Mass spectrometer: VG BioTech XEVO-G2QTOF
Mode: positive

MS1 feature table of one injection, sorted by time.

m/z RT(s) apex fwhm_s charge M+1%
132.140 99 1.6e2 1 - -
381.074 99 1.4e2 3 - -
157.999 99 1.3e2 1 - -
153.041 99 4.9e2 7 - -
129.020 99 3.3e2 2 - -
138.089 99 2.3e2 4 - -
228.969 99 2.2e2 2 - -
127.038 99 2.1e2 4 - -
159.964 99 1.8e2 1 - -
147.076 99 1.7e2 4 - -
165.056 99 1.6e2 5 - -
85.028 99 1.5e2 2 - -
156.966 99 1.2e2 4 - -
241.154 99 5.1e2 6 - -
153.128 99 1.9e2 1 - -
292.023 99 1.9e2 1 - -
162.078 99 1.4e2 2 - -
118.946 99 1.3e2 3 - -
113.964 100 3.3e2 4 - -
291.948 100 1.4e2 3 - -
344.084 100 3.4e2 6 - -
135.944 100 3.3e2 4 - -
98.984 100 2.3e2 5 - -
289.061 100 1.4e2 2 - -
143.957 101 1.9e2 3 - -
159.029 101 2.2e2 10 - -
184.984 102 1.4e2 1 - -
193.929 102 1.3e2 2 - -
139.964 102 1.2e2 4 - -
142.963 102 1.2e2 3 - -
128.950 102 4.9e2 5 - -
186.957 102 3.3e2 7 - -
157.013 102 2.3e2 3 - -
174.075 102 1.2e2 5 - -
163.940 102 1.7e2 4 - -
159.967 102 1.6e2 3 - -
109.030 102 1.2e2 3 - -
171.993 103 1.3e2 6 - -
204.085 103 2.5e2 2 - -
186.076 103 2.3e2 2 - -
